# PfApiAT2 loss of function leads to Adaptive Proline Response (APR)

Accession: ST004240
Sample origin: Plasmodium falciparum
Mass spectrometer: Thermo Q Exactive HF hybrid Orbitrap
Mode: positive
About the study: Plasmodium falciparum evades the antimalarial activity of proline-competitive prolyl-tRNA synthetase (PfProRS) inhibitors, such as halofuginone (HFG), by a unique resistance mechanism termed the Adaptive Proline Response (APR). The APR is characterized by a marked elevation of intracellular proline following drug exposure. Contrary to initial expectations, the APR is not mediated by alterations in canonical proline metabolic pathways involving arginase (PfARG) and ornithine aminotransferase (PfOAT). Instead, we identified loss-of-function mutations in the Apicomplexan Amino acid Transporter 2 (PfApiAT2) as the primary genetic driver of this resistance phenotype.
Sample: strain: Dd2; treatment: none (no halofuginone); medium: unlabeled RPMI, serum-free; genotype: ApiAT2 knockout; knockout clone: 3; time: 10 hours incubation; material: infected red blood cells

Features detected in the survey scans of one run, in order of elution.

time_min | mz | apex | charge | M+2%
4.87 | 298.310 | 1.2e6 | 1 | -
4.87 | 119.035 | 3.3e5 | - | -
4.87 | 130.159 | 2.1e6 | - | -
4.87 | 338.341 | 7.6e5 | 1 | -
4.87 | 144.138 | 2.9e5 | - | -
4.87 | 184.073 | 2.9e5 | - | -
4.88 | 338.050 | 6.3e5 | - | -
4.88 | 340.047 | 5.5e5 | - | -
4.88 | 446.053 | 5.1e5 | - | -
4.88 | 444.056 | 4.1e5 | - | -
4.88 | 336.052 | 3.4e5 | - | -
4.88 | 499.056 | 3.2e5 | - | -
4.88 | 713.065 | 3.1e5 | 1 | 73
4.88 | 261.130 | 2.7e5 | - | -
4.88 | 711.068 | 2.5e5 | - | -
4.89 | 146.154 | 6.9e5 | - | -
4.90 | 119.035 | 6.6e5 | - | -
4.91 | 134.045 | 2.2e6 | - | -
4.91 | 142.122 | 2.4e5 | - | -
4.92 | 138.042 | 2.7e6 | - | -
4.92 | 83.060 | 5.4e5 | - | -
4.92 | 139.050 | 4.1e5 | - | -
4.93 | 102.128 | 1.4e6 | - | -
4.93 | 119.035 | 6.4e5 | - | -
4.93 | 122.097 | 1.3e6 | 1 | -
4.93 | 110.035 | 5.0e5 | - | -
4.93 | 159.027 | 6.7e5 | 1 | -
4.94 | 338.341 | 5.8e5 | - | -
4.94 | 74.096 | 2.7e6 | - | -
4.95 | 746.568 | 2.7e5 | - | -
4.95 | 124.087 | 1.6e6 | - | -
4.95 | 175.071 | 1.0e6 | - | -
4.95 | 720.552 | 5.4e5 | 1 | -
4.95 | 189.087 | 3.5e5 | - | -
4.95 | 282.279 | 2.8e5 | - | -
4.95 | 725.509 | 2.6e5 | 1 | -
4.96 | 196.094 | 4.7e5 | - | -
4.96 | 714.506 | 3.5e5 | 1 | -
4.96 | 742.537 | 4.7e5 | 1 | -
4.96 | 198.097 | 4.0e5 | - | -
4.97 | 339.289 | 2.1e6 | 1 | -
4.97 | 653.549 | 1.9e6 | 1 | 20
4.97 | 574.490 | 1.2e6 | - | -
4.97 | 655.507 | 6.6e5 | 1 | 26
4.97 | 718.537 | 6.6e5 | 1 | -
4.97 | 629.490 | 6.5e5 | 1 | 37
4.97 | 624.505 | 6.4e5 | - | -
4.97 | 313.273 | 6.0e5 | 1 | -
4.97 | 692.521 | 5.7e5 | 1 | -
4.97 | 337.273 | 5.6e5 | - | -
4.97 | 690.504 | 5.5e5 | 1 | -
4.97 | 795.515 | 5.4e5 | 1 | -
4.97 | 493.292 | 3.9e5 | - | -
4.97 | 649.518 | 3.4e5 | 1 | -
4.97 | 587.503 | 3.4e5 | - | -
4.97 | 227.033 | 3.3e5 | - | -
4.97 | 173.021 | 3.2e5 | - | -
4.97 | 657.522 | 2.6e5 | 1 | 53
4.97 | 701.509 | 2.6e5 | 1 | -
4.97 | 653.491 | 2.5e5 | - | -
4.97 | 591.534 | 2.0e6 | 1 | 10
4.97 | 589.518 | 1.5e6 | 1 | -
4.97 | 651.533 | 1.5e6 | 1 | -
4.97 | 597.487 | 1.4e6 | 1 | -
4.97 | 629.549 | 1.2e6 | 1 | 16
4.97 | 773.530 | 1.1e6 | 1 | -
4.97 | 563.503 | 1.1e6 | 1 | -
4.97 | 797.530 | 1.0e6 | 1 | -
4.97 | 147.076 | 4.8e5 | - | -
4.97 | 475.281 | 2.8e5 | 1 | -
4.97 | 617.549 | 2.6e5 | 1 | -
4.97 | 766.557 | 2.7e6 | 1 | 15
4.97 | 775.546 | 2.4e6 | 1 | -
4.97 | 764.542 | 1.0e6 | 1 | -
4.97 | 762.527 | 3.3e5 | 1 | -
4.98 | 573.487 | 2.4e6 | - | -
4.98 | 790.557 | 2.2e6 | 1 | -
4.98 | 749.531 | 2.0e6 | 1 | 11
4.98 | 794.588 | 1.8e6 | 1 | 11
4.98 | 549.488 | 1.6e6 | 1 | -
4.98 | 623.502 | 1.3e6 | - | -
4.98 | 771.514 | 1.0e6 | 1 | -
4.98 | 777.561 | 1.0e6 | 1 | -
4.98 | 788.542 | 1.0e6 | 1 | -
4.98 | 747.516 | 7.7e5 | 1 | -
4.98 | 799.546 | 5.6e5 | - | -
4.98 | 769.499 | 4.2e5 | - | -
4.98 | 786.526 | 3.2e5 | 1 | -
4.98 | 493.388 | 2.6e5 | - | -
4.99 | 652.152 | 9.6e5 | 1 | 51
4.99 | 273.084 | 3.6e5 | - | -
5.01 | 752.213 | 5.6e5 | 1 | 16
5.01 | 182.104 | 8.5e5 | 1 | -
5.02 | 614.180 | 1.9e6 | 1 | -
5.03 | 285.334 | 3.0e5 | - | -
5.03 | 288.289 | 2.8e5 | - | -
5.03 | 184.073 | 2.4e5 | - | -
5.03 | 102.128 | 8.4e5 | 1 | -
5.03 | 269.088 | 4.7e5 | - | -
5.04 | 711.200 | 2.4e6 | 1 | 37
5.04 | 124.087 | 1.6e6 | - | -
5.04 | 123.081 | 2.9e5 | - | -
5.05 | 695.213 | 3.6e5 | 1 | -
5.05 | 449.148 | 2.9e5 | 1 | -
5.06 | 549.488 | 4.1e5 | - | -
5.06 | 214.079 | 3.2e5 | - | -
5.06 | 466.175 | 3.0e5 | 1 | -
5.06 | 674.134 | 6.3e5 | - | -
5.07 | 124.087 | 1.9e6 | - | -
5.08 | 675.137 | 2.4e5 | - | -
5.08 | 124.087 | 1.8e6 | - | -
5.12 | 214.100 | 2.4e5 | - | -
5.14 | 83.060 | 3.4e5 | - | -
5.15 | 130.159 | 8.0e5 | - | -
5.15 | 268.104 | 1.0e6 | 1 | -
5.15 | 184.073 | 5.0e5 | - | -
5.15 | 228.195 | 2.8e5 | - | -
5.16 | 146.081 | 3.4e5 | - | -
5.16 | 123.081 | 3.4e5 | - | -
5.16 | 483.376 | 2.8e5 | 2 | -
5.16 | 250.987 | 2.5e5 | - | -
5.16 | 141.958 | 1.1e6 | - | -
5.16 | 172.956 | 6.5e5 | - | -
5.16 | 131.930 | 6.1e5 | - | -
5.16 | 159.969 | 4.4e5 | - | -
5.16 | 113.964 | 2.7e5 | - | -
5.17 | 230.140 | 1.6e6 | 1 | -
5.17 | 130.159 | 9.2e5 | - | -
5.17 | 338.341 | 8.0e5 | 1 | -
5.17 | 144.982 | 5.6e5 | - | -
5.17 | 98.512 | 4.2e5 | - | -
5.17 | 104.107 | 3.6e5 | - | -
5.17 | 110.020 | 2.8e5 | - | -
5.17 | 124.087 | 2.4e6 | - | -
5.17 | 284.331 | 1.5e6 | 1 | -
5.17 | 108.081 | 1.4e6 | - | -
5.17 | 83.060 | 5.1e5 | - | -
5.17 | 100.076 | 3.2e5 | - | -
5.17 | 125.071 | 3.2e5 | - | -
5.17 | 288.289 | 2.5e5 | - | -
5.21 | 124.087 | 2.4e6 | - | -
5.23 | 182.985 | 1.2e6 | 1 | -
5.24 | 284.331 | 2.5e6 | 1 | -
5.24 | 124.087 | 2.5e6 | - | -
5.24 | 130.159 | 1.4e6 | 1 | -
5.24 | 202.216 | 4.6e5 | - | -
5.24 | 288.289 | 3.6e5 | - | -
5.25 | 163.133 | 1.1e6 | - | -
5.25 | 305.156 | 3.1e5 | 1 | -
5.26 | 124.087 | 2.5e6 | - | -
5.26 | 108.081 | 1.3e6 | - | -
5.26 | 651.144 | 7.8e5 | - | -
5.26 | 300.201 | 6.4e5 | 1 | -
5.26 | 283.175 | 6.1e5 | - | -
5.26 | 653.141 | 2.6e5 | - | -
5.27 | 284.331 | 2.0e6 | 1 | -
5.27 | 130.159 | 1.2e6 | - | -
5.27 | 338.341 | 5.4e5 | 1 | -
5.27 | 104.107 | 3.3e5 | - | -
5.29 | 505.389 | 3.2e5 | 2 | -
5.30 | 124.087 | 2.7e6 | - | -
5.30 | 165.113 | 1.0e6 | - | -
5.30 | 83.060 | 3.4e5 | - | -
5.30 | 182.985 | 1.9e6 | 1 | 15
5.30 | 141.958 | 1.7e6 | - | -
5.30 | 98.512 | 1.3e6 | - | -
5.30 | 172.956 | 1.1e6 | - | -
5.30 | 159.969 | 7.5e5 | - | -
5.30 | 131.930 | 6.0e5 | - | -
5.30 | 110.020 | 4.6e5 | - | -
5.30 | 113.964 | 4.1e5 | - | -
5.30 | 174.953 | 3.4e5 | - | -
5.30 | 213.983 | 2.6e5 | - | -
5.34 | 137.046 | 1.9e6 | 1 | -
5.34 | 669.179 | 9.1e5 | 1 | 35
5.34 | 130.159 | 7.4e5 | - | -
5.34 | 141.958 | 1.5e6 | 1 | -
5.34 | 172.956 | 8.0e5 | - | -
5.34 | 98.512 | 6.4e5 | - | -
5.34 | 159.969 | 6.2e5 | - | -
5.34 | 223.988 | 4.1e5 | - | -
5.34 | 184.985 | 2.8e5 | - | -
5.34 | 113.964 | 2.7e5 | - | -
5.34 | 174.953 | 2.4e5 | - | -
5.35 | 131.930 | 5.2e5 | - | -
5.35 | 83.060 | 2.8e5 | - | -
5.36 | 108.081 | 1.1e6 | - | -
5.37 | 535.301 | 5.0e5 | 1 | -
5.38 | 124.087 | 2.6e6 | - | -
5.38 | 495.308 | 2.5e6 | 1 | -
5.38 | 513.318 | 2.1e6 | 1 | 4
5.38 | 341.304 | 1.3e6 | 1 | 2
5.38 | 477.297 | 1.2e6 | 1 | 5
5.38 | 284.098 | 8.2e5 | 1 | -
5.38 | 712.203 | 6.4e5 | - | -
5.38 | 713.198 | 5.1e5 | 1 | 12
5.38 | 475.281 | 4.2e5 | - | -
5.38 | 338.341 | 4.1e5 | - | -
5.38 | 493.292 | 8.4e5 | 1 | -
5.38 | 339.289 | 4.8e5 | 1 | -
5.39 | 511.303 | 6.7e5 | 1 | -
5.40 | 108.081 | 1.2e6 | - | -
5.40 | 550.628 | 3.6e5 | 1 | 9
5.40 | 83.060 | 2.9e5 | - | -
5.40 | 124.087 | 2.7e6 | - | -
5.40 | 141.958 | 2.7e6 | 1 | 7
5.40 | 172.956 | 1.3e6 | - | -
5.40 | 159.969 | 1.1e6 | - | -
5.40 | 131.930 | 1.0e6 | - | -
5.40 | 98.512 | 7.5e5 | - | -
5.40 | 113.964 | 5.5e5 | - | -
5.40 | 184.985 | 4.8e5 | - | -
5.40 | 174.953 | 4.2e5 | - | -
5.40 | 123.081 | 3.9e5 | - | -
5.40 | 149.940 | 3.2e5 | - | -
5.40 | 133.927 | 3.1e5 | - | -
5.40 | 110.020 | 3.1e5 | - | -
5.40 | 213.983 | 2.8e5 | - | -
5.40 | 500.838 | 2.6e5 | - | -
5.40 | 523.854 | 2.5e5 | - | -
5.41 | 101.071 | 3.5e5 | - | -
5.41 | 214.081 | 3.7e5 | - | -
5.42 | 711.200 | 1.5e6 | - | -
5.42 | 108.081 | 1.0e6 | - | -
5.42 | 152.056 | 2.7e6 | - | -
5.42 | 467.276 | 8.2e5 | 1 | 5
5.42 | 485.287 | 5.9e5 | 1 | -
5.42 | 313.273 | 4.7e5 | 1 | -
5.42 | 449.266 | 4.5e5 | 1 | -
5.42 | 670.182 | 3.9e5 | - | -
5.42 | 671.176 | 3.3e5 | 1 | -
5.43 | 284.331 | 2.1e6 | 1 | -
5.43 | 338.341 | 1.6e6 | 1 | -
5.43 | 288.289 | 2.6e5 | - | -
5.44 | 83.615 | 3.2e5 | - | -
5.44 | 675.223 | 2.9e5 | 1 | -
5.44 | 124.087 | 2.0e6 | - | -
5.44 | 774.541 | 1.5e6 | 1 | -
5.44 | 721.229 | 1.1e6 | 1 | 10
5.44 | 108.081 | 9.3e5 | - | -
5.44 | 527.403 | 3.4e5 | 2 | -
5.44 | 616.155 | 2.9e5 | - | -
5.44 | 684.162 | 2.5e5 | - | -
5.46 | 83.616 | 6.9e5 | - | -
5.46 | 83.728 | 3.2e5 | - | -
5.46 | 83.392 | 2.8e5 | - | -
5.46 | 484.282 | 2.5e5 | - | -
5.47 | 788.520 | 4.4e5 | 1 | -
5.47 | 748.525 | 1.9e6 | 1 | -
5.48 | 137.046 | 1.1e6 | 1 | -
5.48 | 130.159 | 6.3e5 | - | -
5.48 | 163.133 | 9.8e5 | - | -
5.48 | 738.542 | 3.9e5 | 1 | -
5.49 | 790.536 | 1.0e6 | 1 | -
5.49 | 284.331 | 6.1e5 | 1 | -
5.49 | 338.341 | 3.9e5 | 1 | -
5.49 | 669.179 | 3.3e5 | - | -
5.49 | 74.096 | 1.4e6 | - | -
5.49 | 722.511 | 3.6e5 | 1 | -
5.49 | 80.502 | 2.7e5 | - | -
5.50 | 792.552 | 2.6e6 | 1 | -
5.51 | 85.169 | 3.8e5 | - | -
5.52 | 211.105 | 6.2e5 | 1 | -
5.52 | 85.393 | 5.6e5 | - | -
5.52 | 755.574 | 6.0e5 | 1 | 7
5.52 | 153.053 | 5.3e5 | - | -
5.52 | 338.341 | 4.7e5 | 1 | -
5.52 | 780.551 | 4.0e5 | 1 | -
5.52 | 82.279 | 3.8e5 | - | -
5.52 | 783.606 | 2.7e5 | 1 | -
5.53 | 754.535 | 6.1e5 | 1 | -
5.53 | 108.081 | 7.7e5 | - | -
5.53 | 728.557 | 7.0e5 | 1 | -
5.53 | 730.573 | 5.1e5 | 1 | -
5.54 | 770.563 | 2.0e6 | 1 | -
5.54 | 153.060 | 1.6e6 | 1 | -
5.54 | 174.038 | 1.3e6 | - | -
5.54 | 82.279 | 5.8e5 | - | -
5.54 | 752.520 | 3.9e5 | 1 | -
5.54 | 325.087 | 2.7e5 | - | -
5.54 | 599.503 | 2.4e5 | - | -
5.54 | 762.504 | 3.6e5 | - | -
5.55 | 726.538 | 1.0e6 | 1 | -
5.55 | 137.046 | 3.1e5 | - | -
5.55 | 82.055 | 2.4e5 | - | -
5.56 | 82.726 | 4.4e5 | - | -
5.56 | 702.542 | 9.3e5 | 1 | -
5.56 | 700.526 | 3.3e5 | 1 | -
5.56 | 772.577 | 2.6e5 | 1 | -
5.56 | 82.838 | 2.7e5 | - | -
5.57 | 82.727 | 6.2e5 | - | -
5.57 | 82.503 | 4.0e5 | - | -
5.57 | 82.951 | 3.7e5 | - | -
5.57 | 605.550 | 3.2e5 | 1 | -
5.58 | 603.534 | 3.3e5 | 1 | -
5.59 | 242.284 | 7.2e5 | 1 | -
5.59 | 136.062 | 1.2e6 | - | -
5.60 | 79.836 | 1.5e6 | - | -
5.60 | 730.537 | 9.0e5 | 1 | -
5.60 | 79.835 | 4.3e5 | - | -
5.60 | 732.552 | 1.6e6 | 1 | 14
5.60 | 577.519 | 1.1e6 | 1 | 8
5.60 | 360.362 | 6.5e5 | 1 | -
5.60 | 728.521 | 4.5e5 | 1 | -
5.61 | 79.836 | 1.5e6 | - | -
5.61 | 79.612 | 6.8e5 | - | -
5.61 | 79.948 | 6.0e5 | - | -
5.61 | 575.503 | 4.3e5 | 1 | -
5.61 | 337.320 | 2.7e5 | - | -
5.63 | 704.521 | 2.3e6 | 1 | 11
5.63 | 136.062 | 2.1e6 | - | -
5.63 | 79.612 | 8.8e5 | - | -
5.63 | 79.388 | 4.6e5 | - | -
5.63 | 83.576 | 3.6e5 | - | -
5.63 | 712.489 | 3.5e5 | 1 | -
5.63 | 79.724 | 3.3e5 | - | -
5.63 | 79.611 | 2.6e5 | - | -
5.63 | 118.065 | 6.8e5 | - | -
5.64 | 702.505 | 6.6e5 | 1 | -
5.64 | 124.087 | 1.8e6 | - | -
5.64 | 108.081 | 7.9e5 | - | -
5.64 | 338.341 | 5.6e5 | - | -
5.65 | 339.288 | 1.2e6 | 1 | -
5.65 | 688.489 | 1.1e6 | 1 | -
5.65 | 344.227 | 4.3e5 | 1 | -
5.65 | 700.490 | 3.2e5 | 1 | -
5.65 | 76.722 | 2.4e5 | - | -
5.66 | 98.512 | 8.5e5 | - | -
5.66 | 676.489 | 2.4e5 | - | -
5.66 | 159.969 | 1.3e6 | 1 | 10
5.66 | 686.474 | 9.3e5 | 1 | -
5.66 | 172.956 | 7.7e5 | - | -
5.66 | 144.982 | 5.9e5 | - | -
5.66 | 131.930 | 5.5e5 | - | -
5.66 | 113.964 | 5.1e5 | - | -
5.66 | 110.020 | 4.3e5 | - | -
5.66 | 224.011 | 3.5e5 | - | -
5.66 | 180.990 | 3.0e5 | - | -
5.66 | 174.953 | 2.9e5 | - | -
5.66 | 138.995 | 2.6e5 | - | -
5.66 | 146.980 | 2.5e5 | - | -
5.68 | 662.474 | 4.5e5 | 1 | -
5.68 | 627.533 | 2.4e5 | - | -
5.68 | 164.092 | 4.2e5 | - | -
5.69 | 118.065 | 7.4e5 | - | -
5.69 | 101.071 | 4.9e5 | - | -
5.69 | 619.184 | 3.3e5 | - | -
5.69 | 124.087 | 2.3e6 | - | -
5.69 | 338.341 | 6.6e5 | 1 | -
5.69 | 697.210 | 4.9e5 | 1 | 28
5.69 | 669.179 | 4.1e5 | 1 | 38
5.69 | 137.046 | 2.5e5 | - | -
5.70 | 362.341 | 4.0e5 | 1 | -
5.70 | 784.510 | 8.0e5 | 1 | -
5.70 | 632.170 | 3.3e5 | 1 | -
5.71 | 74.096 | 2.1e6 | - | -
5.71 | 789.545 | 2.0e6 | - | -
5.71 | 758.566 | 3.0e5 | 1 | -
5.71 | 603.534 | 2.9e5 | - | -
5.72 | 384.114 | 3.4e5 | - | -
5.72 | 328.320 | 5.4e5 | - | -
5.72 | 760.582 | 4.7e5 | - | -
5.73 | 790.556 | 2.4e6 | 1 | 12
5.73 | 732.552 | 2.3e6 | 1 | 10
5.73 | 301.292 | 1.9e6 | - | -
5.73 | 614.180 | 1.8e6 | - | -
5.73 | 786.526 | 1.7e6 | 1 | -
5.73 | 762.526 | 1.5e6 | - | -
5.73 | 721.229 | 1.2e6 | 1 | -
5.73 | 583.324 | 9.5e5 | 1 | -
5.73 | 83.576 | 7.4e5 | - | -
5.73 | 760.511 | 7.4e5 | 1 | -
5.73 | 314.305 | 6.4e5 | - | -
5.73 | 571.428 | 6.2e5 | 2 | -
5.73 | 730.536 | 4.8e5 | 1 | -
5.73 | 86.096 | 4.8e5 | - | -
5.73 | 675.223 | 3.6e5 | - | -
5.73 | 349.292 | 3.5e5 | - | -
5.73 | 314.341 | 3.3e5 | - | -
5.73 | 605.549 | 2.7e5 | 1 | -
5.73 | 185.934 | 2.6e5 | - | -
5.73 | 386.399 | 2.5e5 | - | -
5.73 | 684.162 | 2.4e5 | - | -
5.73 | 601.334 | 2.4e5 | - | -
5.74 | 256.299 | 2.9e5 | - | -
5.74 | 159.030 | 4.4e5 | - | -
5.76 | 108.081 | 9.7e5 | - | -
5.76 | 338.341 | 2.1e6 | - | -
5.76 | 228.196 | 2.9e5 | - | -
5.76 | 137.046 | 2.4e5 | - | -
5.77 | 711.200 | 1.1e6 | 1 | 31
5.77 | 186.235 | 4.8e5 | - | -
5.77 | 186.230 | 2.2e6 | - | -
5.77 | 186.215 | 2.0e6 | - | -
5.77 | 334.293 | 1.7e6 | - | -
5.77 | 348.289 | 1.4e6 | - | -
5.77 | 187.218 | 1.2e6 | - | -
5.77 | 350.305 | 7.4e5 | - | -
5.77 | 763.529 | 6.4e5 | - | -
5.77 | 626.367 | 4.9e5 | - | -
